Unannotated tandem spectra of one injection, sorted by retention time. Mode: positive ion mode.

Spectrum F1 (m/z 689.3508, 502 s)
strong (>30%): 689.351
medium (5-30%): 549.485
weak (<5%): 95.086 172.848 388.921 520.563

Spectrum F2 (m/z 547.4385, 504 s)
strong (>30%): 209.048
medium (5-30%): 210.052 211.049 293.142 461.329
weak (<5%): 91.059 294.149 295.162 447.351 462.340

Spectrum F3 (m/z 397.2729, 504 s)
strong (>30%): 111.081
medium (5-30%): 112.084 125.096 153.093 192.114 193.122 257.190 313.215
weak (<5%): 285.149 369.277

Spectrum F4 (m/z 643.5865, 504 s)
strong (>30%): 171.014
medium (5-30%): 153.003 155.021 172.016 391.305 392.315 643.583
weak (<5%): 173.012 407.307 545.463

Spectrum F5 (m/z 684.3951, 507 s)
strong (>30%): 569.402 570.405
medium (5-30%): 401.215 571.406
weak (<5%): 402.224 441.252 569.317

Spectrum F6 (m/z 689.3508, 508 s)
strong (>30%): 689.351
medium (5-30%): 549.492
weak (<5%): 95.087 132.848 152.132 152.145 178.878 252.830 324.320 557.234

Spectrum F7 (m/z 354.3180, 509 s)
strong (>30%): 79.022 93.037 95.016 117.073 131.089 308.900 313.292 331.303
medium (5-30%): 75.027 332.306

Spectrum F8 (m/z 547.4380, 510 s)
strong (>30%): 209.048
medium (5-30%): 210.048 211.049 293.141 294.143 461.330
weak (<5%): 91.059 119.087 225.044 462.338

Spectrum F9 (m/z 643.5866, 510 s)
strong (>30%): 171.014
medium (5-30%): 153.005 155.019 172.017 391.306 392.315 643.584
weak (<5%): 157.000 172.997 173.013

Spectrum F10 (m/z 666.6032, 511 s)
strong (>30%): 171.014
medium (5-30%): 153.003 155.019 172.017 391.305 392.307 569.402 643.588 644.590
weak (<5%): 570.404

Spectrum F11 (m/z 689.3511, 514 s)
strong (>30%): 689.351
medium (5-30%): 549.491
weak (<5%): 89.061 133.087 171.017 184.087 298.005 327.233 581.609 609.402

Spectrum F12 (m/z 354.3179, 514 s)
strong (>30%): 79.022 93.037 95.016 117.073 131.089 308.900 313.292 331.302
medium (5-30%): 75.027 332.306

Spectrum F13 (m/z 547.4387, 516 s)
strong (>30%): 209.048
medium (5-30%): 210.052 211.048 293.142 461.330 547.436
weak (<5%): 91.059 209.020 294.143 462.341

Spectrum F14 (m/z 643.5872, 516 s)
strong (>30%): 171.014
medium (5-30%): 153.004 155.019 172.017 173.014 391.305 392.309 643.586
weak (<5%): 120.968 523.482

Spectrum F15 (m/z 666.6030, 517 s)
strong (>30%): 171.014
medium (5-30%): 153.003 155.019 172.016 391.305 392.308 569.402 643.587 644.589
weak (<5%): 173.013

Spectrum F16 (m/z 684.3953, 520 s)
strong (>30%): 569.402 570.405
medium (5-30%): 401.214 571.402
weak (<5%): 85.102 171.016 402.224 427.239 441.251 569.315

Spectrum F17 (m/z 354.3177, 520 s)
strong (>30%): 79.022 93.037 95.016 117.073 131.089 308.899 313.292 331.302
medium (5-30%): 75.027 332.305

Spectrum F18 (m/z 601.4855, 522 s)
strong (>30%): 213.006 214.985 229.001 601.485
medium (5-30%): 197.012 230.005 232.996 247.012 267.094 281.110

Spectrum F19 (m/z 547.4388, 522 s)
strong (>30%): 209.048
medium (5-30%): 210.052 211.048 293.141 461.330 547.437
weak (<5%): 91.058 209.020 294.142 462.332

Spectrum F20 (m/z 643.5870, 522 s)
strong (>30%): 171.014
medium (5-30%): 153.006 155.021 172.017 173.013 391.306 392.314 643.584
weak (<5%): 407.309 545.462

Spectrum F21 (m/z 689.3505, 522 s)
strong (>30%): 689.350
medium (5-30%): 549.498
weak (<5%): 81.071 96.032 124.969 125.090 217.214 238.229 280.272 359.932

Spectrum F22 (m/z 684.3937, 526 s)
strong (>30%): 569.401 570.405
medium (5-30%): 401.213 571.403
weak (<5%): 171.015 239.098 359.032 402.223 441.252 569.317

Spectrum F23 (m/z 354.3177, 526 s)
strong (>30%): 79.022 93.037 95.016 117.073 131.090 308.900 331.302
medium (5-30%): 75.027 77.006 313.291

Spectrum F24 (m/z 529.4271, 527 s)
strong (>30%): 209.048
medium (5-30%): 91.058 210.048 211.048 293.142 461.330
weak (<5%): 211.066 225.046 294.143 462.331

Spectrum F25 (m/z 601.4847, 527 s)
strong (>30%): 213.010 214.986 229.001 247.012 601.485
medium (5-30%): 197.014 198.994 230.001 232.996 281.105

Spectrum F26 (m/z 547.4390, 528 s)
strong (>30%): 209.048
medium (5-30%): 91.058 210.048 211.048 293.141 294.143 461.328 547.437
weak (<5%): 209.020 462.332

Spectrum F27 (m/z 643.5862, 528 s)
strong (>30%): 171.014
medium (5-30%): 153.005 155.021 172.017 173.014 391.305 392.309 643.587
weak (<5%): 120.968 523.481

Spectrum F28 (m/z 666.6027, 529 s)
strong (>30%): 171.014
medium (5-30%): 153.005 155.019 172.016 391.305 392.307 643.587 644.590
weak (<5%): 173.013 407.300

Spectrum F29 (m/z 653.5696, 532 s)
strong (>30%): 171.014 185.029 653.572
medium (5-30%): 155.021 167.021 169.035 186.032 311.294
weak (<5%): 153.005 407.304

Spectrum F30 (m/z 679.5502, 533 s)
strong (>30%): 679.548
weak (<5%): 134.159 224.026 305.781 612.489 629.679

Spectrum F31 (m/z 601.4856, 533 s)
strong (>30%): 213.006 214.986 229.001 232.996 247.012 601.485
medium (5-30%): 197.012 198.991 230.005 267.090

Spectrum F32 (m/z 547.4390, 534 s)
strong (>30%): 209.048
medium (5-30%): 210.048 211.045 293.141 294.143 461.329 547.438
weak (<5%): 91.058 211.064 462.332

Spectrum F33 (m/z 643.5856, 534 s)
strong (>30%): 171.014
medium (5-30%): 85.077 153.005 155.019 172.017 391.306 392.307 575.476
weak (<5%): 173.013 545.467

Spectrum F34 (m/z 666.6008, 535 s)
strong (>30%): 171.014
medium (5-30%): 153.003 155.019 172.017 391.305 392.307 643.587 644.590
weak (<5%): 173.014 407.300

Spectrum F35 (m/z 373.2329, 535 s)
strong (>30%): 90.977 327.227
medium (5-30%): 328.230 373.236
weak (<5%): 85.077 91.058 95.087 97.102 109.102 327.190

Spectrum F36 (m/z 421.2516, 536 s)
strong (>30%): 357.208 359.209 375.217
medium (5-30%): 189.005 335.165 337.182 339.198 355.192 358.211 377.226

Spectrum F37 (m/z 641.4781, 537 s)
strong (>30%): 171.014 641.477
medium (5-30%): 155.019 172.017 389.297 391.312 407.306 523.473 545.451 575.466

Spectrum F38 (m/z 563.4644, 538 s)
strong (>30%): 563.464
medium (5-30%): 281.298 282.279 309.328 310.310
weak (<5%): 81.071 83.087 85.077 299.309 327.339

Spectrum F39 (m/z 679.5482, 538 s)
strong (>30%): 679.548
weak (<5%): 106.006 110.966 112.088 362.203 407.078 551.341 627.305

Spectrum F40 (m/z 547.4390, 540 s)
strong (>30%): 209.048
medium (5-30%): 91.058 210.048 211.048 293.142 461.331 462.329 547.437
weak (<5%): 209.020 294.147

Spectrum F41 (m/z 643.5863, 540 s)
strong (>30%): 171.014
medium (5-30%): 120.968 153.005 155.021 172.017 391.305 392.307 523.472 545.453 546.460

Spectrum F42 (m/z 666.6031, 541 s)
strong (>30%): 171.014
medium (5-30%): 153.005 155.019 172.016 391.305 392.307 643.587 644.590
weak (<5%): 173.014 407.300

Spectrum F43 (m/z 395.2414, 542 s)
strong (>30%): 349.234 395.240
medium (5-30%): 110.073 303.235 329.248 331.182 349.195 350.244 379.320
weak (<5%): 206.119

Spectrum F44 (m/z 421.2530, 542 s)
strong (>30%): 357.208 375.226
medium (5-30%): 174.990 189.006 335.166 337.182 355.192 358.211 359.209 377.227

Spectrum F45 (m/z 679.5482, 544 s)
strong (>30%): 679.548
weak (<5%): 85.077 195.222 383.145 495.276

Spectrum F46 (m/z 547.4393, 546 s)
strong (>30%): 209.048
medium (5-30%): 210.048 211.049 293.141 461.330
weak (<5%): 91.059 110.073 209.020 294.147 462.340

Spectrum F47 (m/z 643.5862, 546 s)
strong (>30%): 171.014
medium (5-30%): 120.968 153.003 155.019 172.016 391.305 392.309 523.472 545.453 546.469

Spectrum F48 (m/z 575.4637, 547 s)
strong (>30%): 575.463
weak (<5%): 83.087 85.103 87.093 93.085 95.087 140.815 254.966 331.037

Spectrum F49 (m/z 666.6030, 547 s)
strong (>30%): 171.014
medium (5-30%): 153.003 155.019 172.016 391.305 392.308 643.587 644.589
weak (<5%): 173.013 407.301

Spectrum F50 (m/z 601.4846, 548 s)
strong (>30%): 214.986 229.001 247.012 601.485
medium (5-30%): 197.012 198.991 213.006 230.002 232.996 281.106

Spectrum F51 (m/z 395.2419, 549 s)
strong (>30%): 349.241 395.241
medium (5-30%): 83.086 206.121 303.235 331.182 349.194 350.245 379.321
weak (<5%): 329.247

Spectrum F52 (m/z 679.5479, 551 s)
strong (>30%): 679.548
weak (<5%): 81.071 85.884 85.943 129.104 264.858 277.138 495.270

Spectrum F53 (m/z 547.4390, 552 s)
strong (>30%): 209.048
medium (5-30%): 210.048 293.141 294.142 461.329 547.439
weak (<5%): 91.058 211.049 225.046 462.332

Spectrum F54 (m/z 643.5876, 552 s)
strong (>30%): 171.014
medium (5-30%): 120.966 153.005 155.019 172.017 391.306 392.309 523.471 545.455 546.458

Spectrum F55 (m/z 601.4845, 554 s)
strong (>30%): 213.010 214.986 229.001 247.012 601.481
medium (5-30%): 197.012 198.991 230.002 232.996 281.106

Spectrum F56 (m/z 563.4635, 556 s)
strong (>30%): 282.279 310.309 563.464
medium (5-30%): 281.300 299.310 309.331
weak (<5%): 85.077 209.051 327.341 454.840

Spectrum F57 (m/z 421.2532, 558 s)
strong (>30%): 357.208 358.212 375.225
medium (5-30%): 89.061 335.166 337.182 339.198 355.193 359.210 376.229

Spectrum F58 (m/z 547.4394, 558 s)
strong (>30%): 209.048
medium (5-30%): 210.048 293.141 461.329 547.439
weak (<5%): 91.059 209.021 211.048 294.148 462.329

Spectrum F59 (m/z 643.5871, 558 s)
strong (>30%): 171.014
medium (5-30%): 120.966 153.003 155.019 172.017 391.305 392.315 523.481 524.483 545.452

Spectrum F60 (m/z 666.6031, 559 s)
strong (>30%): 171.014
medium (5-30%): 153.003 155.019 172.017 391.305 392.308 643.587 644.590
weak (<5%): 173.013 407.302

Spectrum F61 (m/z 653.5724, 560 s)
strong (>30%): 171.014 185.029 653.571
medium (5-30%): 95.087 153.005 155.021 167.022 169.035 186.032 407.308

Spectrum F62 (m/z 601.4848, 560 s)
strong (>30%): 213.006 214.985 229.001 247.012 601.482
medium (5-30%): 197.015 230.001 232.996 267.090 281.105

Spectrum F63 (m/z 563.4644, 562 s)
strong (>30%): 563.464
medium (5-30%): 281.298 282.279 309.331 310.316
weak (<5%): 85.077 299.261 299.310 310.280 327.340

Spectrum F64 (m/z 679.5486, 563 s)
strong (>30%): 679.548
medium (5-30%): 495.265
weak (<5%): 171.016 383.148 439.204 496.270 551.326 552.342 607.394 663.467

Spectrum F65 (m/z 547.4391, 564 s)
strong (>30%): 209.048
medium (5-30%): 210.048 211.048 293.142 461.329 547.439
weak (<5%): 91.059 209.020 294.144 462.340

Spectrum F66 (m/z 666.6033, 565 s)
strong (>30%): 171.014
medium (5-30%): 153.003 155.019 172.016 391.306 392.307 643.587 644.590
weak (<5%): 173.014 407.300

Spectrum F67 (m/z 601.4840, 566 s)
strong (>30%): 213.006 214.986 229.001 247.012 601.484
medium (5-30%): 197.012 198.991 230.001 232.996 248.995

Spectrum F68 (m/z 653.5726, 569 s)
strong (>30%): 171.014 185.030 653.572
medium (5-30%): 153.005 155.019 167.021 169.037 186.034 283.267 407.300

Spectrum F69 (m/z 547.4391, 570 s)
strong (>30%): 209.048
medium (5-30%): 91.058 210.048 211.048 283.263 293.142 294.143 461.328 547.440
weak (<5%): 462.340

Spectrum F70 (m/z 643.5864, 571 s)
strong (>30%): 171.014
medium (5-30%): 120.968 153.005 155.019 172.017 173.014 391.307 392.317 545.465 546.463

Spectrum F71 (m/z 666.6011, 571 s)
strong (>30%): 171.014
medium (5-30%): 153.005 155.019 172.016 391.306 392.308 497.272 643.587 644.590
weak (<5%): 498.275

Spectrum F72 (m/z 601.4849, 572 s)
strong (>30%): 213.006 214.986 229.001 247.012 601.483
medium (5-30%): 197.012 198.991 230.001 232.996 267.089

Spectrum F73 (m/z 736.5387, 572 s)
strong (>30%): 75.101 439.205 495.266 496.271 520.437 551.329 607.389 663.450
medium (5-30%): 383.140 552.342

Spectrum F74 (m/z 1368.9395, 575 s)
strong (>30%): 439.203 495.265 551.328 607.391 663.453
medium (5-30%): 383.141 496.268 552.332 608.395 664.457

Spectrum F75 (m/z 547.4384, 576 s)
strong (>30%): 209.048
medium (5-30%): 210.048 211.048 255.236 283.268 293.141 461.330 547.438
weak (<5%): 91.059 462.342

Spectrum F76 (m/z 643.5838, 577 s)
strong (>30%): 171.014
medium (5-30%): 120.968 153.005 155.021 172.016 173.012 391.307 643.592
weak (<5%): 523.478 545.458

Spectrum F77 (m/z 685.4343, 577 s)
strong (>30%): 685.435
weak (<5%): 685.321

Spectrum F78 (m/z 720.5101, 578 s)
strong (>30%): 439.203 495.266 504.405 551.328 607.391 663.453
medium (5-30%): 383.141 496.269 505.403 608.395

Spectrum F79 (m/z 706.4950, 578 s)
strong (>30%): 439.203 495.266 496.269 551.328 607.391 663.453
medium (5-30%): 383.140 552.331 608.394 664.456

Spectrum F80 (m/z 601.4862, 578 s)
strong (>30%): 214.986 229.001 247.012 601.485
medium (5-30%): 197.012 198.991 213.006 230.001 232.996 283.263

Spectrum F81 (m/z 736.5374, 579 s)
strong (>30%): 75.101 439.203 495.265 496.270 551.331 607.391
medium (5-30%): 383.146 440.215 520.435 663.453

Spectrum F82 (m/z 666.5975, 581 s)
strong (>30%): 171.014
medium (5-30%): 153.005 155.019 172.017 391.305 392.307 643.587 644.590
weak (<5%): 173.014 407.300

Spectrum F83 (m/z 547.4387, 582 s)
strong (>30%): 209.048
medium (5-30%): 210.052 211.048 293.141 461.328 547.438
weak (<5%): 85.078 91.059 294.148 447.353

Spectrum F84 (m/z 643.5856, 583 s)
strong (>30%): 171.016
medium (5-30%): 153.005 155.021 172.016 173.013 391.306 643.592
weak (<5%): 120.967 229.004 392.316

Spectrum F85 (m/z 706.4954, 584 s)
strong (>30%): 439.203 495.266 496.269 551.328 607.391 663.453
medium (5-30%): 383.140 552.331 608.394 664.457

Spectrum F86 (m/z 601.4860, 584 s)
strong (>30%): 213.006 214.986 229.001 247.012 283.263 601.485
medium (5-30%): 197.015 230.001 232.996 311.294

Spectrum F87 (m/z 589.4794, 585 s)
strong (>30%): 589.479
medium (5-30%): 85.077 112.088
weak (<5%): 89.061 95.087 109.146 110.073 112.075 209.052 371.345

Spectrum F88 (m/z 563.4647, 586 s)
strong (>30%): 563.464
weak (<5%): 85.077 89.061 95.087 151.100 282.281 293.872 299.263 310.309 321.243

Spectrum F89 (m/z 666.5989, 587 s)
strong (>30%): 171.014
medium (5-30%): 153.005 155.019 172.017 391.305 392.307 643.587 644.590
weak (<5%): 173.013 407.301

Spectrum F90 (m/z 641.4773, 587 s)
strong (>30%): 171.014 641.477
medium (5-30%): 153.006 155.021 172.017 173.013 229.002 389.290 391.312 601.498

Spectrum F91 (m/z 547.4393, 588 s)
strong (>30%): 209.048
medium (5-30%): 210.052 211.048 293.142 294.147 461.338
weak (<5%): 85.077 91.059 110.073 462.339

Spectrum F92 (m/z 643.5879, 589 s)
strong (>30%): 171.014
medium (5-30%): 153.005 155.021 172.016 391.312 643.585
weak (<5%): 199.011 229.006 310.895 454.038

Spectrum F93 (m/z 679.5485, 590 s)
strong (>30%): 679.548
medium (5-30%): 383.142 439.203 495.266 496.270 551.328 607.391 663.453
weak (<5%): 608.393 664.457

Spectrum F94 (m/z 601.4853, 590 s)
strong (>30%): 213.006 214.986 229.001 247.012 601.485
medium (5-30%): 197.012 230.001 232.996 283.263 311.294

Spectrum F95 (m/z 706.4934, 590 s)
strong (>30%): 439.203 495.265 496.269 551.328 607.390 663.454
medium (5-30%): 383.141 552.331 608.393 664.457

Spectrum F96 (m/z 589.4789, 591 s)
strong (>30%): 589.479
weak (<5%): 81.071 85.077 89.061 112.088 193.876 217.056 412.327

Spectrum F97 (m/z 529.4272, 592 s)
strong (>30%): 209.048
medium (5-30%): 91.058 210.048 211.048 293.142 461.329
weak (<5%): 211.066 225.043 294.148 462.330

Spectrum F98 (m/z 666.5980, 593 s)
strong (>30%): 171.014
medium (5-30%): 153.005 155.019 172.017 391.306 392.307 643.587 644.590
weak (<5%): 173.014 407.300

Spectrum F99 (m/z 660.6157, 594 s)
strong (>30%): 171.014
medium (5-30%): 153.003 155.019 172.017 391.306 407.307 643.586 644.592
weak (<5%): 173.013 392.315

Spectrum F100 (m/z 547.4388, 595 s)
strong (>30%): 209.048
medium (5-30%): 210.052 211.048 293.147 294.147 461.328 547.438
weak (<5%): 91.059 227.024 462.338

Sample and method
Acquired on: Q Exactive
Study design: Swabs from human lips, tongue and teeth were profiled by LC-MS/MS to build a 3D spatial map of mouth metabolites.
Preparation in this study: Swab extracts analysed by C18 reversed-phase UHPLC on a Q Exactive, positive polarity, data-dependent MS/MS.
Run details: method: C18 RP-UHPLC, Q Exactive, positive mode; run type: standard
Dataset: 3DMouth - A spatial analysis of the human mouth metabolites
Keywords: Human, Swab, Mouth, Teeth
